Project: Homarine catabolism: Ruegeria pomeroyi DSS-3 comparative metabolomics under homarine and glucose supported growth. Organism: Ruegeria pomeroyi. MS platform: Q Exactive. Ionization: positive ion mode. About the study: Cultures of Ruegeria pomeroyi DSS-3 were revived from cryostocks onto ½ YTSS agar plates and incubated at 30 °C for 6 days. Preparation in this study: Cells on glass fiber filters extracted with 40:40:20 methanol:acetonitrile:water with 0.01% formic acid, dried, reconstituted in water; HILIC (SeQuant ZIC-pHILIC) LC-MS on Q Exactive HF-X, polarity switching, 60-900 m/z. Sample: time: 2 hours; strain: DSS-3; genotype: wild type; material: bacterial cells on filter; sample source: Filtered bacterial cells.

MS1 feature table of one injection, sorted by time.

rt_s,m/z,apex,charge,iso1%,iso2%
964,859.2859,4.9e4,1,46,-
964,166.1391,3.5e4,-,-,-
965,141.0005,8.0e4,1,13,-
966,218.9843,2.8e4,-,-,-
967,164.9301,5.7e4,-,-,-
967,338.8855,2.2e4,-,-,-
968,180.9041,1.8e4,-,-,-
970,134.0935,2.3e4,-,-,-
970,150.1127,2.3e4,-,-,-
971,75.1005,6.1e4,-,-,-
971,315.9205,2.4e4,-,-,-
972,240.9184,2.3e4,-,-,-
972,236.8992,2.0e4,-,-,-
972,294.9727,1.8e4,-,-,-
972,149.1034,1.6e4,-,-,-
973,78.9564,5.1e4,-,-,-
974,123.0406,1.5e5,-,-,-
974,142.9482,7.9e4,-,-,-
975,149.1123,4.4e4,-,-,-
975,239.9323,2.0e4,-,-,-
975,220.8873,1.7e4,-,-,-
976,218.9366,4.1e4,-,-,-
978,250.8918,1.8e4,-,-,-
980,218.8957,2.9e4,-,-,-
980,217.9503,2.9e4,-,-,-
980,146.9257,1.9e4,-,-,-
982,144.9276,1.6e5,-,-,-
983,84.9119,1.9e4,-,-,-
986,75.0560,1.2e5,-,-,-
986,168.9461,4.5e4,-,-,-
986,124.0414,2.7e4,-,-,-
988,184.9201,2.2e4,-,-,-
990,60.0582,1.6e5,-,-,-
991,234.9179,3.5e4,-,-,-
996,124.0872,3.4e4,-,-,-
998,857.2703,9.4e4,1,43,16
998,879.2519,4.4e4,-,-,-
999,300.8850,2.2e4,-,-,-
1002,75.0560,1.3e5,-,-,-
1002,880.2538,2.2e4,-,-,-
1004,151.0867,1.7e4,-,-,-
1010,154.9903,8.5e4,-,-,-
1010,156.9909,4.4e4,-,-,-
1012,186.1238,2.1e4,-,-,-
1012,226.1163,1.9e4,-,-,-
1012,108.0570,1.6e4,-,-,-
1014,250.1780,1.7e4,-,-,-
1015,204.1345,1.5e5,-,-,-
1015,654.2260,1.3e5,1,34,9
1015,676.2079,8.9e4,1,27,-
1015,89.1080,2.0e4,-,-,-
1015,692.1772,1.8e4,-,-,-
1016,200.1396,2.6e4,-,-,-
1016,698.1886,1.6e4,-,-,-
1017,262.1140,3.2e4,-,-,-
1017,131.1181,1.9e4,-,-,-
1018,240.1320,1.2e5,1,11,-
1021,452.8810,1.7e4,-,-,-
1024,172.1527,1.6e4,-,-,-
1026,186.9442,2.6e4,-,-,-
1026,525.0201,1.7e4,-,-,-
1030,428.0370,3.0e4,-,-,-
1030,304.9370,2.3e4,-,-,-
1031,178.9031,1.9e4,-,-,-
1032,123.0406,1.6e5,-,-,-
1035,116.0710,1.1e5,-,-,-
1036,133.0973,1.6e5,1,7,-
1036,115.0870,3.4e4,-,-,-
1036,136.9499,2.9e4,-,-,-
1037,202.9218,8.3e4,-,-,-
1038,76.0764,4.8e4,-,-,-
1038,144.1384,2.0e4,-,-,-
1043,125.0824,3.6e4,-,-,-
1043,268.8935,2.9e4,-,-,-
1046,119.0834,1.7e4,-,-,-
1048,152.0919,3.3e4,-,-,-
1051,80.0502,1.0e5,-,-,-
1052,60.0582,1.8e5,-,-,-
1053,286.2489,2.8e4,-,-,-
1054,456.8827,1.6e4,-,-,-
1056,399.8911,2.2e4,-,-,-
1058,154.9903,2.0e4,-,-,-
1058,156.9908,1.8e4,-,-,-
1058,163.0330,1.6e4,-,-,-
1060,105.1108,6.2e4,-,-,-
1061,216.0957,1.6e4,-,-,-
1063,416.8615,1.8e4,-,-,-
1065,64.0166,1.6e5,-,-,-
1067,60.0582,1.9e5,-,-,-
1068,111.0687,1.2e5,-,-,-
1072,61.0616,1.9e4,-,-,-
1073,100.1126,1.0e5,-,-,-
1076,162.0088,2.5e4,-,-,-
1079,60.0582,1.9e5,-,-,-
1080,141.0005,6.0e4,-,-,-
1080,474.8939,4.0e4,-,-,-
1080,108.0578,1.5e4,-,-,-
1083,84.0581,2.1e4,-,-,-
1087,478.8653,1.9e4,-,-,-
1089,80.0502,1.0e5,-,-,-
